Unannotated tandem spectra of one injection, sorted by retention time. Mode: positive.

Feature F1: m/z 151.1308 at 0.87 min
47.0115:39 90.9785:35 91.0544:32 106.0696:39 110.0101:30 110.9745:63 118.0644:51 120.0791:159 121.0828:53 128.9833:31 134.0955:266 135.1038:999 136.1055:73 137.1064:41 145.0217:34 146.9984:62 149.1222:40 151.1294:143

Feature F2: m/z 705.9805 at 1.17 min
318.9351:75 333.9755:77 373.9637:90 380.4418:98 439.9151:83 466.9839:77 499.9119:98 581.4673:77 582.0236:129 591.2937:88 602.0221:156 603.0403:78 607.2685:83 644.0067:999 645.0141:134 665.9481:75 685.9615:78 705.9766:357

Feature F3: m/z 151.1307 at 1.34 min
104.0095:63 107.0722:64 108.0803:74 109.0500:48 110.9725:60 120.0793:136 121.0821:37 128.0155:60 129.0218:68 131.9998:69 132.9462:63 134.0957:248 134.9385:45 135.0009:74 135.1038:999 136.1059:209 149.1101:47 151.1295:437

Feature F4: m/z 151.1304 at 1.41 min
93.0690:52 116.9311:46 116.9720:88 117.0302:103 119.0159:111 120.0819:164 122.0916:84 127.0424:103 132.0077:86 134.0960:714 135.0472:115 135.1040:999 135.8185:39 136.1068:265 136.9367:83 136.9550:40 137.0365:62 151.1308:576

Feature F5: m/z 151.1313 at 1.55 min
93.0748:82 104.0075:63 105.9999:66 106.0635:63 115.0599:76 118.0680:73 120.0816:150 122.1025:65 123.0147:62 131.0097:63 132.0027:128 134.0085:67 134.0962:257 135.1037:999 136.1101:171 137.1129:92 139.9830:69 151.1290:160

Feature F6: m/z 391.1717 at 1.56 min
149.0222:999 200.9803:455 230.1151:365 247.9270:441 284.8703:372 297.9795:358 300.9834:434 316.9301:393 325.0381:455 338.9917:455 348.7080:517 348.9945:847 358.0156:448 359.0368:455 360.0067:717 370.0103:393 373.9712:386 375.9753:448

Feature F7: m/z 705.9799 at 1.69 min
395.0111:139 438.0053:112 477.9976:102 484.3188:92 499.9830:94 540.0028:106 562.8687:94 582.0146:133 602.0314:202 603.0250:92 622.0266:169 636.8700:92 643.9107:131 644.0064:999 645.0125:169 648.3219:92 686.9834:108 705.9855:239

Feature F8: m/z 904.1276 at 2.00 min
186.9219:47 206.9315:44 280.0202:41 283.1051:419 284.1100:138 307.9595:46 320.9781:51 362.0558:45 555.9863:51 605.5623:47 622.0398:47 636.3471:49 644.0058:999 645.0131:96 646.0231:58 646.2908:41 648.6912:48 703.9452:46

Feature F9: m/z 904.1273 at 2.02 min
282.1022:43 283.1062:249 284.1040:124 301.1143:56 359.9157:55 505.5293:52 515.8146:43 544.6324:44 556.9582:51 599.5389:53 632.9029:68 643.4305:53 644.0081:999 645.0045:155 670.9230:52 722.9542:48 770.3799:55 793.1605:47

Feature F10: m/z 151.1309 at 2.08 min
110.9746:40 111.0081:49 117.0689:58 119.0735:57 120.0758:87 128.0178:65 128.9879:63 132.0038:49 132.9714:47 133.9485:43 134.0967:218 134.9448:60 135.0101:44 135.1041:999 135.1351:48 136.1084:46 149.1149:43 151.1284:108

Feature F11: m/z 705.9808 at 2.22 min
192.9505:114 382.9144:102 386.9870:144 455.9793:106 469.2141:110 492.9689:135 539.9102:99 539.9980:114 552.0097:110 591.9808:106 597.9273:114 602.0256:138 606.7778:104 622.0444:148 628.8592:119 644.0055:999 645.0170:341 646.9916:121

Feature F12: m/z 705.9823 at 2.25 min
207.9579:193 291.9678:125 409.8864:112 481.9391:170 518.0141:114 544.0060:128 599.4127:139 602.0261:242 602.1298:137 606.8663:121 622.0341:224 633.4392:137 636.9453:112 637.9603:114 644.0092:999 645.0168:152 685.9770:119 705.9824:305

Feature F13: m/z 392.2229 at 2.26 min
149.0251:514 203.9594:534 212.1083:544 246.9613:544 267.1536:603 301.1940:594 329.0474:623 330.8694:583 330.9908:594 331.1844:534 332.4133:534 333.9572:613 338.9987:999 339.9961:603 349.0044:633 360.0101:564 369.0154:643 370.9102:574

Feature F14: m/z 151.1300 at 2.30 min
107.0660:68 109.9789:96 110.0071:83 110.9771:76 119.0149:89 120.0790:101 123.0213:92 124.9826:78 129.0444:119 131.0006:91 131.0449:91 132.9990:76 134.0969:288 135.1036:999 136.1046:191 136.9387:101 151.1279:390

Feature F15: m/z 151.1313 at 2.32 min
88.0114:102 107.0496:98 107.0731:148 110.0123:121 110.9793:174 116.9290:107 120.0775:82 132.0034:115 132.0482:88 132.9623:107 133.0839:86 134.0967:492 134.9408:90 135.0819:82 135.1046:999 136.1050:186 148.1203:96 151.1300:431

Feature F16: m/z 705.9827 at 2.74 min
219.9915:93 283.9439:97 359.0933:85 360.3994:98 369.7650:110 404.7933:93 464.9604:92 498.0002:97 531.9031:95 602.0230:169 603.0455:111 615.9602:87 622.0305:134 644.0087:999 645.0053:285 667.9729:102 682.1667:110 705.9816:203

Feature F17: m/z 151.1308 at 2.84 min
92.9673:50 105.9631:46 110.9774:134 120.0921:67 124.0144:69 124.0743:66 132.0026:66 134.0976:373 134.9986:66 135.1038:999 136.1077:79 138.0635:56 145.9748:83 146.0975:82 151.1299:377

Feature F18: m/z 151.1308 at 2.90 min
91.0526:32 94.0643:41 103.0577:37 109.0874:39 110.9788:36 115.0556:30 119.0713:30 120.0807:220 122.0937:35 133.0862:28 134.0937:270 134.9315:44 135.0310:30 135.1033:999 136.1078:205 137.1110:36 146.9430:35 151.1302:152

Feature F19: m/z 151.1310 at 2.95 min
100.9553:49 104.0461:48 107.0701:106 110.0164:46 119.0149:41 119.0702:59 120.0828:163 122.0563:35 122.0959:39 128.9788:36 130.0138:34 132.0040:71 134.0061:30 134.0947:353 135.1034:999 136.1070:135 138.0401:32 151.1277:55

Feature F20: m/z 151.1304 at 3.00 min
91.0525:69 92.0561:130 95.0745:91 106.0655:69 106.9960:83 108.0423:95 118.9845:102 119.0735:86 120.0814:171 121.0798:61 132.0038:134 134.0930:378 134.1743:63 135.1037:999 136.1071:176 139.0192:119 146.9936:95 151.1297:476

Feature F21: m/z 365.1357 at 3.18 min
107.9678:124 192.9754:126 196.9491:175 196.9827:135 202.9459:126 212.9293:154 219.0686:141 289.0844:128 290.0564:132 291.0062:132 297.1219:120 313.0060:171 318.3524:192 327.2304:120 335.2277:135 343.2662:130 363.3296:147 365.1339:999

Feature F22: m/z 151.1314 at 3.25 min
98.9596:50 106.0644:59 107.0746:49 110.9761:121 117.0581:53 118.0661:72 120.0806:134 121.0820:52 122.1003:55 128.0155:50 130.9914:51 132.0041:101 134.0959:441 134.9437:55 135.1035:999 136.0760:63 136.1069:207 151.1301:167

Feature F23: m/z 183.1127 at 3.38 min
97.9673:223 101.9488:284 115.0531:999 116.0576:253 116.9677:140 118.0010:140 126.9669:244 130.9322:142 141.9597:518 142.0619:256 144.0002:149 153.1420:204 158.9617:137 159.9695:144 162.0124:140 167.0514:140 167.1054:137 168.0683:232

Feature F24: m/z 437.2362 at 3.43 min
107.9637:133 158.0272:168 159.0747:107 187.0554:135 200.1122:131 228.9271:142 233.1865:109 261.1310:100 266.9779:164 282.8416:133 324.1043:105 359.2554:126 362.9882:137 375.0265:124 376.1643:133 386.8578:118 397.4671:146 437.2354:999

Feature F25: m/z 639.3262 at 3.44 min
171.0752:537 203.9621:509 249.1066:669 340.1501:584 390.9631:735 406.6773:537 414.2535:509 415.1755:716 430.9572:622 442.9422:565 481.9302:641 496.7569:603 547.2751:622 550.3977:537 555.2877:528 602.0319:999 632.7931:519 639.3237:650

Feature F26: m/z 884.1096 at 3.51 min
229.9218:64 263.0891:999 264.0933:227 318.9740:62 386.1731:63 405.9272:58 504.4070:79 580.9345:55 622.0178:60 626.8596:58 644.0074:738 645.0105:110 646.0080:64 662.0759:58 697.8076:62 738.6643:57 783.2099:61 793.8336:60

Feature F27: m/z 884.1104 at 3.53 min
196.8933:145 262.9158:125 263.0891:999 264.0554:267 264.0919:211 265.1071:224 267.1211:116 494.9051:113 495.9372:113 508.4110:134 541.7709:118 541.8079:116 644.0073:634 645.0106:116 645.0654:118 693.0004:172 702.7741:125 790.9487:134

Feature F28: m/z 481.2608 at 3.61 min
107.9657:92 211.0371:78 229.9188:84 240.8460:95 242.1171:74 256.9608:89 297.1595:80 313.1925:78 314.8854:75 324.9948:95 330.3192:78 340.1391:96 349.3250:99 373.3595:103 379.0066:78 412.0771:77 461.5591:71 481.2594:999

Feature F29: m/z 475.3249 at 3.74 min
171.9066:83 176.0040:93 193.0059:104 222.0627:115 243.8855:88 258.0817:86 258.9872:77 283.0894:72 285.9899:101 329.9542:77 346.9561:83 352.0383:107 371.9843:73 403.2333:78 416.2774:80 443.1141:73 454.6673:96 475.3247:999

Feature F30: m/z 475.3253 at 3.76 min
98.0273:62 211.9865:57 229.8766:56 230.0999:73 267.1048:64 283.0760:63 292.1378:66 301.0816:60 319.0887:69 424.9792:59 427.1019:57 442.1384:69 451.6972:63 452.5508:58 453.0608:65 453.5560:66 473.2406:76 475.3240:999

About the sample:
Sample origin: Veillonella oral taxon 158
Instrument: maXis
Preparation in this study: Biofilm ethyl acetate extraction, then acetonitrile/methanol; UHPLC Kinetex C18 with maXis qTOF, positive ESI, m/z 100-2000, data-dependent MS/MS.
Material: biofilm extract
Data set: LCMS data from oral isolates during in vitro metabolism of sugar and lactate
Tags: oral bacteria
